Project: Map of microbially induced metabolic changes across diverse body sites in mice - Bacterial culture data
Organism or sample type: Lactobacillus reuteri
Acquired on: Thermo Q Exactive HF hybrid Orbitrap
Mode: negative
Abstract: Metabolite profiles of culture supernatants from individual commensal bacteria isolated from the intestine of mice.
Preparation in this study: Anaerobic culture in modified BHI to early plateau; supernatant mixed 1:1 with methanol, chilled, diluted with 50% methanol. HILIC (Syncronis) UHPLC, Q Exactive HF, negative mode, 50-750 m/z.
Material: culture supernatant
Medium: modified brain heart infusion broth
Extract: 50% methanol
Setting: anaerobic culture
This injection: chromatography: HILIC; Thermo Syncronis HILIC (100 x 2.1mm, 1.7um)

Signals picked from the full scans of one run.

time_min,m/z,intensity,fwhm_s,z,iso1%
8.76,382.074,2.4e4,3,-,-
8.76,504.145,2.3e4,6,1,25
8.76,180.930,2.3e4,6,-,-
8.76,395.239,2.2e4,3,-,-
8.76,186.964,2.0e4,3,-,-
8.76,314.904,1.8e4,3,-,-
8.76,186.933,1.7e4,5,-,-
8.76,224.881,1.7e4,3,-,-
8.76,486.160,1.7e4,3,-,-
8.76,288.130,1.3e4,2,-,-
8.76,390.868,1.3e4,4,-,-
8.76,132.946,1.2e4,6,-,-
8.77,112.040,1.1e5,6,1,5
8.77,190.017,1.0e5,6,-,-
8.77,278.897,4.7e4,4,-,-
8.77,260.124,3.4e4,3,-,-
8.77,145.013,2.6e4,6,-,-
8.77,402.197,1.7e4,5,-,-
8.77,179.884,1.6e4,3,-,-
8.77,260.887,1.4e4,3,-,-
8.77,117.019,1.3e4,28,-,-
8.78,208.916,9.2e4,4,-,-
8.78,165.018,8.8e4,9,1,8
8.78,251.912,7.1e4,6,-,-
8.78,216.853,3.0e4,6,-,-
8.78,129.019,2.9e4,6,-,-
8.78,149.045,2.5e4,6,-,-
8.78,403.134,2.3e4,6,-,-
8.78,248.908,1.8e4,5,-,-
8.78,101.024,1.8e4,9,-,-
8.78,119.975,1.4e4,8,-,-
8.78,248.904,1.3e4,14,-,-
8.78,251.876,1.3e4,4,-,-
8.79,61.988,9.0e4,9,-,-
8.79,275.123,7.9e4,2,-,-
8.79,296.064,5.9e4,8,1,8
8.79,304.912,4.2e4,4,-,-
8.79,242.942,3.7e4,10,-,-
8.79,215.066,3.0e4,8,-,-
8.79,550.189,2.8e4,3,2,34
8.79,78.946,2.2e4,5,-,-
8.79,515.317,2.2e4,3,-,-
8.79,531.192,2.1e4,7,-,-
8.79,549.177,2.0e4,3,-,-
8.79,503.208,1.5e4,3,-,-
8.79,78.972,1.3e4,6,-,-
8.81,178.948,6.3e4,7,-,-
8.81,118.966,1.4e4,6,-,-
8.81,195.905,1.3e4,7,-,-
8.82,137.035,5.9e4,79,-,-
8.82,282.156,5.1e4,3,1,15
8.83,117.928,9.0e4,46,1,6
8.83,118.926,2.1e4,70,-,-
8.84,114.934,3.7e4,15,-,-
8.84,96.987,2.0e4,5,-,-
8.86,171.910,6.8e4,14,-,-
8.86,229.951,1.3e4,26,-,-
8.87,100.914,1.3e4,7,-,-
8.90,158.938,5.9e4,13,-,-
8.90,203.928,1.4e4,16,-,-
8.91,100.926,4.8e4,5,-,-
8.91,188.949,2.7e4,17,-,-
8.91,157.967,1.9e4,35,-,-
8.92,100.914,1.8e4,7,-,-
8.95,273.977,2.3e4,22,-,-
8.95,569.681,1.4e4,8,2,55
8.96,145.931,4.3e4,42,-,-
8.96,173.962,1.4e4,32,-,-
8.97,578.686,4.6e4,4,2,42
8.98,172.946,1.8e4,24,-,-
8.98,146.927,1.6e4,10,-,-
9.00,243.967,1.0e5,24,-,-
9.00,117.924,2.3e4,64,-,-
9.01,100.914,2.3e4,11,-,-
9.01,245.946,1.6e4,46,1,10
9.02,146.923,4.3e4,153,-,-
9.02,115.943,2.0e4,24,1,11
9.02,175.957,1.7e4,29,-,-
9.03,132.867,7.4e4,3,-,-
9.03,134.864,4.5e4,3,-,-
9.03,134.865,2.7e4,3,-,-
9.03,331.106,2.3e4,9,-,-
9.03,136.862,2.0e4,3,-,-
9.03,115.897,1.8e4,6,-,-
9.05,97.931,3.1e4,36,-,-
9.06,160.935,2.0e4,80,-,-
9.06,146.927,1.8e4,10,-,-
9.07,331.106,2.4e4,4,1,6
9.07,102.937,1.9e4,71,-,-
9.11,101.941,2.7e4,19,-,-
9.11,119.924,1.6e4,20,-,-
9.14,183.933,6.5e4,49,-,-
9.15,102.932,9.5e4,83,-,-
9.15,83.930,1.4e4,23,-,-
9.16,115.897,2.0e4,12,-,-
9.20,233.930,1.2e4,17,-,-
9.22,100.926,5.9e4,5,-,-
9.22,146.927,2.0e4,10,-,-
9.24,146.921,5.7e4,80,1,5
9.24,114.934,3.4e4,28,-,-
